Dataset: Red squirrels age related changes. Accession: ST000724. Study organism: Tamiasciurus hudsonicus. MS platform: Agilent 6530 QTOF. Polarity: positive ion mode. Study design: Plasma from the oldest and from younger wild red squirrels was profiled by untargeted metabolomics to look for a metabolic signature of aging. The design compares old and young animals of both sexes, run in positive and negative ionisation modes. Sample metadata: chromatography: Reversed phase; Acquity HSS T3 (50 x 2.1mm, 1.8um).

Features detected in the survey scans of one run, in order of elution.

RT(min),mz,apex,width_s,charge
18.55,238.112,5.0e3,5,-
18.56,285.105,6.3e3,5,-
18.56,254.085,3.8e3,5,1
18.56,295.113,3.1e3,6,1
18.58,460.270,4.6e3,5,-
18.59,432.239,1.8e4,5,1
18.59,446.254,4.9e3,5,1
18.59,453.169,4.7e3,5,1
18.64,284.129,4.0e3,4,-
18.68,456.332,7.1e3,5,1
18.68,317.210,3.4e3,15,-
18.70,143.961,7.8e3,52,-
18.70,407.245,3.5e3,6,1
18.74,583.755,1.3e4,4,1
18.76,333.204,1.8e4,5,1
18.77,237.147,3.6e3,5,1
18.78,142.967,4.7e3,74,-
18.80,195.133,4.0e3,4,-
18.82,521.273,4.3e3,5,1
18.83,375.215,1.1e4,7,-
18.83,523.287,6.1e3,5,-
18.83,281.174,3.1e3,5,1
18.86,448.306,8.2e3,5,1
18.87,529.206,4.6e3,5,1
18.87,461.218,4.0e3,6,-
18.88,209.118,1.1e4,5,1
18.88,269.140,6.0e3,5,-
18.88,461.221,3.8e3,4,-
18.88,307.092,3.1e3,5,-
18.88,174.560,8.9e3,5,2
18.88,152.565,6.3e3,5,-
18.88,364.085,4.0e3,5,-
18.88,354.081,3.4e3,5,-
18.88,195.090,3.1e3,3,-
18.90,358.295,9.3e3,6,1
18.92,237.147,2.1e4,5,1
18.92,155.143,7.1e3,5,1
18.92,215.164,6.1e3,6,-
18.94,149.023,2.0e4,4,1
18.94,265.148,3.7e3,4,-
18.95,295.227,8.2e3,8,1
18.95,370.294,4.9e3,6,1
18.98,369.200,4.2e3,8,-
18.98,948.214,3.2e3,9,-
18.99,313.237,7.9e3,7,1
18.99,185.103,7.0e3,8,2
18.99,385.169,3.1e3,6,-
19.01,829.808,3.7e3,23,-
19.02,135.116,5.6e3,5,1
19.02,829.683,3.8e3,10,-
19.02,948.068,3.3e3,14,-
19.03,249.183,2.3e4,5,1
19.03,191.179,1.0e4,5,1
19.03,223.206,5.9e3,4,-
19.03,153.127,4.3e3,5,1
19.03,209.190,7.9e3,5,1
19.03,381.206,3.2e3,10,1
19.06,333.104,7.6e3,5,1
19.06,229.121,7.1e3,5,1
19.06,291.093,6.0e3,4,1
19.07,143.560,1.5e4,5,-
19.07,335.222,1.2e4,6,1
19.07,343.111,6.9e3,5,-
19.07,302.085,5.5e3,5,-
19.07,226.112,5.5e3,4,2
19.07,345.113,4.8e3,5,1
19.07,451.216,4.7e3,4,1
19.07,251.106,4.0e3,3,-
19.07,327.141,3.8e3,5,-
19.07,144.060,3.1e3,6,-
19.07,161.133,3.1e3,6,1
19.08,357.204,1.9e4,5,1
19.08,255.136,1.6e4,4,1
19.08,233.154,1.0e4,4,1
19.08,479.337,9.8e3,5,1
19.08,286.112,8.1e3,5,-
19.08,309.130,3.5e3,6,-
19.08,948.202,3.5e3,7,-
19.08,318.138,3.3e3,6,-
19.08,461.325,3.3e3,5,1
19.08,519.328,1.2e4,5,1
19.09,359.220,8.4e3,9,1
19.10,829.683,3.5e3,8,-
19.12,488.299,1.6e4,5,1
19.12,448.306,1.5e4,5,1
19.13,430.295,6.2e3,4,1
19.13,252.637,5.2e3,5,-
19.13,328.231,4.7e3,5,-
19.13,399.216,4.5e3,11,1
19.13,829.931,3.3e3,14,-
19.15,512.332,3.6e3,5,-
19.15,948.351,3.4e3,27,-
19.16,409.178,1.2e4,4,1
19.16,387.196,9.1e3,4,1
19.18,394.294,4.6e3,5,1
19.18,948.212,3.7e3,12,-
19.20,377.231,7.7e3,6,1
19.21,343.296,2.1e4,5,1
19.21,365.278,8.7e3,5,1
19.21,948.065,3.1e3,13,-
19.23,535.289,4.9e3,5,1
19.23,257.228,4.3e3,5,1
19.27,432.311,3.6e3,6,-
19.28,249.183,1.8e4,5,1
19.28,223.205,4.8e3,4,-
19.28,135.117,4.3e3,4,-
19.28,191.179,8.1e3,5,1
19.28,209.189,6.0e3,5,-
19.28,153.127,3.3e3,5,-
19.33,233.190,4.9e3,6,1
19.34,375.214,7.9e3,5,1
19.36,281.174,4.4e3,6,1
19.37,299.163,1.1e4,5,1
19.37,301.217,8.3e3,9,1
19.38,304.232,4.7e3,5,-
19.38,431.242,4.6e3,5,-
19.38,143.961,8.4e3,39,-
19.42,389.230,3.2e3,7,1
19.43,143.963,8.0e3,3,-
19.45,437.195,3.9e3,4,1
19.48,375.285,3.4e3,3,1
19.48,357.278,1.1e4,5,1
19.49,312.160,5.6e3,5,-
19.51,409.256,1.5e4,8,1
19.52,331.189,1.6e4,4,1
19.52,309.206,1.1e4,4,1
19.52,140.993,3.2e3,62,-
19.53,235.167,3.7e3,6,-
19.54,626.354,7.3e3,5,1
19.54,633.311,3.1e3,6,-
19.57,512.336,2.0e4,5,1
19.57,167.014,6.2e3,54,-
19.57,534.317,4.8e3,5,1
19.57,275.645,3.1e3,6,2
19.58,367.247,4.1e3,6,1
19.58,383.221,1.2e4,22,1
19.58,367.244,3.6e3,7,1
19.60,458.348,8.0e3,5,1
19.60,325.214,4.1e3,25,1
19.62,637.355,3.9e3,5,1
19.65,298.274,7.5e3,5,1
19.65,536.335,4.3e3,5,1
19.66,312.160,9.9e3,6,1
19.68,267.194,3.7e3,5,-
19.68,565.306,7.0e3,5,1
19.68,319.227,5.4e3,26,1
19.68,983.679,4.1e3,4,1
19.70,255.137,5.0e3,5,-
19.71,233.156,3.4e3,5,-
19.73,335.221,9.2e3,7,-
19.74,357.278,6.6e3,5,1
19.74,396.311,6.0e3,5,1
19.75,186.984,3.2e3,45,-
19.76,277.183,3.8e3,6,-
19.78,291.196,1.7e4,4,1
19.78,401.232,3.5e3,14,-
19.78,479.337,4.8e3,5,1
19.79,367.247,5.1e3,8,-
19.79,375.215,3.2e3,12,-
19.80,142.967,4.0e3,8,-
19.80,143.993,3.3e3,7,-
19.80,99.970,3.3e3,195,-
19.80,301.142,3.3e3,5,-
19.80,357.205,3.2e3,12,1
19.83,128.988,6.5e3,415,-
19.85,327.080,1.9e4,4,1
19.85,235.170,1.9e4,5,1
19.85,221.152,3.3e3,5,-
19.87,116.986,4.9e3,240,-
19.87,263.165,3.7e3,5,-
19.88,184.988,8.5e3,309,-
19.88,599.251,1.1e4,5,1
19.88,258.278,7.2e3,7,1
19.89,615.246,1.9e4,5,-
19.89,258.280,7.6e3,7,1
19.90,637.228,7.7e3,5,1
19.92,255.137,5.3e3,5,-
19.92,233.154,4.4e3,4,1
19.94,142.969,3.6e3,8,-
19.95,330.249,3.1e3,4,-
19.96,296.223,5.2e3,5,-
19.96,330.246,3.2e3,4,-
19.97,389.264,3.6e3,4,-
19.98,558.317,2.3e4,5,1
19.98,361.236,5.4e3,7,1
19.98,391.201,3.6e3,5,-
19.99,359.220,2.4e4,5,1
19.99,579.294,1.2e4,4,1
19.99,518.325,7.2e3,5,-
19.99,71.086,4.1e3,5,-
19.99,337.235,3.1e3,9,-
20.00,149.023,1.8e4,5,1
20.00,453.190,3.7e3,5,1
20.02,299.120,4.7e3,6,1
20.02,607.335,4.7e3,6,1
20.03,961.696,1.5e4,4,1
20.03,445.332,9.2e3,5,1
20.03,691.445,4.3e3,5,1
20.03,463.342,9.0e3,5,-
20.03,622.305,5.9e3,6,1
20.03,252.129,4.4e3,6,-
20.03,612.292,3.9e3,6,-
20.03,597.336,3.5e3,6,-
20.03,743.507,3.4e3,3,2
20.04,606.333,1.0e4,6,-
20.04,351.221,4.0e3,6,-
20.05,526.410,3.4e3,5,1
20.05,512.394,3.4e3,5,1
20.06,385.236,8.6e3,14,1
20.09,372.312,1.7e4,5,1
20.09,330.249,9.4e3,5,1
20.11,126.979,7.4e3,13,-
20.11,113.964,3.9e3,415,-
20.11,142.967,3.6e3,10,-
20.13,145.955,3.6e3,254,-
20.13,359.220,2.0e4,5,1
20.13,143.961,9.7e3,42,-
20.13,319.226,4.6e3,6,1
20.14,335.220,1.5e4,7,1
20.17,374.109,1.5e4,2,-
20.17,200.087,4.9e3,2,-
20.17,123.510,4.3e3,2,-
20.17,363.117,4.0e3,2,-
20.17,135.020,3.4e3,2,-
20.18,595.266,1.8e4,7,-
20.18,483.137,6.2e3,2,-
20.18,330.122,5.5e3,3,-
20.18,597.273,3.5e3,9,1
20.18,911.362,7.0e3,9,1
20.20,923.392,1.2e4,9,1
20.20,615.239,6.9e3,7,-
20.21,857.436,1.7e4,7,-
20.21,642.257,9.1e3,8,-
20.21,670.288,5.1e3,6,1
20.21,464.296,4.0e3,4,-
20.21,968.319,3.5e3,9,1
20.22,877.410,9.9e3,7,-
20.22,563.329,9.7e3,6,1
20.22,887.388,7.8e3,6,-
20.22,189.029,3.6e3,4,-
20.22,609.246,3.3e3,5,-
20.23,647.215,1.0e4,7,1
20.23,261.164,9.8e3,3,1
20.23,324.230,9.2e3,5,1
20.23,569.251,7.7e3,6,1
20.23,93.046,6.5e3,4,-
20.23,886.386,4.8e3,7,-
20.23,618.251,3.6e3,8,1
20.23,858.439,1.2e4,7,-
20.23,323.138,1.1e4,4,1
20.23,614.244,6.2e3,7,-
20.23,74.109,5.4e3,4,-
20.23,310.217,5.3e3,3,-
20.23,646.208,5.2e3,7,-
20.24,917.375,6.2e3,10,1
20.24,878.411,4.6e3,7,-
20.24,643.265,3.8e3,7,-
20.24,638.267,3.1e3,3,-
20.25,591.400,2.3e4,3,1
20.25,647.310,7.2e3,8,-
20.25,573.388,4.1e3,3,1
20.25,438.725,3.8e3,4,-
20.26,644.309,6.4e3,3,-
20.26,903.415,5.8e3,8,1
20.26,615.352,3.7e3,7,-
20.28,438.720,4.1e3,3,-
20.28,595.261,1.8e4,4,1
20.29,332.119,8.0e3,5,-
20.29,560.338,7.5e3,4,1
20.29,242.074,6.9e3,3,-
20.29,483.137,6.3e3,4,1
20.29,330.119,4.9e3,6,-
20.29,363.117,3.8e3,7,-
20.30,246.009,1.7e4,6,1
20.30,374.108,1.6e4,5,1
20.30,358.136,1.6e4,7,1
20.30,396.127,6.9e3,6,1
20.30,204.983,6.2e3,5,-
20.30,364.103,5.7e3,6,-
20.30,349.137,4.0e3,7,-
20.30,598.248,3.7e3,4,-
20.30,599.253,3.2e3,5,-
20.30,334.116,3.2e3,7,-
20.31,644.303,8.4e3,5,-
20.31,123.509,3.1e3,7,-
20.32,645.312,1.2e4,8,1
20.32,929.468,5.1e3,6,-
20.32,200.085,4.1e3,5,2
20.33,935.484,4.6e3,8,1
20.33,327.254,2.3e4,5,1
20.33,663.416,1.2e4,3,1
20.33,315.176,1.1e4,4,2
20.33,211.137,8.5e3,5,-
20.33,185.118,7.7e3,6,1
20.33,526.267,7.2e3,5,1
20.33,625.468,3.2e3,3,1
20.33,679.386,3.1e3,5,1
20.34,351.192,1.7e4,6,-
20.34,345.267,9.3e3,5,1
20.34,367.158,9.1e3,5,1
20.34,669.431,6.3e3,4,1
20.34,398.178,6.2e3,5,1
20.34,157.123,6.1e3,5,1
20.34,332.210,4.9e3,4,-
20.34,259.207,4.4e3,4,1
20.34,113.097,4.2e3,5,-
20.34,183.138,3.6e3,3,-
20.34,139.112,3.5e3,6,-
20.34,319.241,3.1e3,5,-
20.35,176.097,7.0e3,5,2
20.35,196.610,4.1e3,5,2
20.35,357.203,4.1e3,6,-
20.37,358.293,3.6e3,8,-
20.38,344.280,3.2e3,7,-
20.38,352.226,9.7e3,4,-
20.38,307.187,3.5e3,6,-
20.39,184.986,7.7e3,10,-
20.39,583.287,6.6e3,5,-
20.39,223.135,3.7e3,3,-
20.40,265.144,1.9e4,4,1
20.40,221.154,4.9e3,5,-
20.40,391.240,3.5e3,4,-
20.40,353.224,3.2e3,4,-
20.41,186.983,3.2e3,10,-
20.42,97.969,4.1e3,10,-
20.43,266.206,3.2e3,4,-
20.43,244.227,3.2e3,5,-
20.43,143.961,8.8e3,10,-
20.43,182.985,7.0e3,10,-
20.43,110.009,3.4e3,8,-
20.44,243.136,4.4e3,4,-
20.44,99.970,3.1e3,9,-
20.45,158.998,8.9e3,10,-
20.45,172.976,7.3e3,9,-
20.45,422.327,3.6e3,5,1
20.45,142.968,3.4e3,11,-
20.46,560.335,4.8e3,3,-
20.46,145.955,3.4e3,9,-
20.47,651.368,3.2e3,6,-
20.47,113.964,3.1e3,9,-
20.49,337.326,7.7e3,2,-
20.49,183.008,6.7e3,2,-
20.49,280.228,5.1e3,2,-
20.49,504.413,4.6e3,2,-
20.49,560.534,4.0e3,4,-
20.49,145.964,3.3e3,2,-
20.50,488.434,2.0e4,2,1
20.50,922.010,1.1e4,17,1
20.50,450.467,9.8e3,2,-
20.50,185.009,7.6e3,2,-
20.50,900.015,7.0e3,3,1
20.50,494.453,4.3e3,2,-
20.50,244.686,3.9e3,2,-
20.50,469.449,3.2e3,2,2
20.50,187.007,3.1e3,2,-
20.52,421.354,3.8e3,4,-
20.53,200.201,4.4e3,2,-
20.54,378.265,3.9e3,4,-
20.55,383.221,1.1e4,5,1
20.56,158.998,1.1e4,41,-
20.57,110.009,4.1e3,44,-
20.58,560.336,7.1e3,7,1
20.59,182.985,7.3e3,44,1
20.59,355.263,6.8e3,5,-
20.60,373.272,1.4e4,4,1
20.60,431.277,9.1e3,5,-
20.60,356.264,6.7e3,5,1
20.61,97.969,5.0e3,43,-
20.62,163.076,1.3e4,8,1
20.62,371.199,1.2e4,5,1
20.62,343.156,4.7e3,9,1
20.62,337.236,4.3e3,8,1
20.63,331.204,3.4e3,4,-
20.63,172.976,7.4e3,42,-
20.63,271.243,4.3e3,6,1
20.64,505.279,7.3e3,5,1
20.64,142.968,3.6e3,7,-
20.65,128.988,5.7e3,54,-
20.66,582.252,8.2e3,5,1
20.68,359.222,4.7e3,5,-
20.69,398.327,1.1e4,9,1
20.69,355.228,4.9e3,4,-
20.70,357.280,1.7e4,5,1
20.70,375.284,3.4e3,3,-
20.70,142.970,3.2e3,5,-
20.71,315.233,3.6e3,4,-
20.72,282.280,9.0e3,5,-
20.72,289.158,6.1e3,5,1
20.74,126.980,7.6e3,55,-
20.75,113.964,3.6e3,39,-
20.79,140.994,3.4e3,50,-
20.80,57.071,4.0e3,6,-
20.81,579.294,4.3e3,4,-
20.82,249.182,3.2e3,6,1
20.83,591.315,4.7e3,5,1
20.84,560.336,5.1e3,5,1
20.84,562.350,4.5e3,5,1
20.86,289.156,1.3e4,4,1
20.86,267.174,8.3e3,4,1
20.87,244.639,6.9e3,4,2
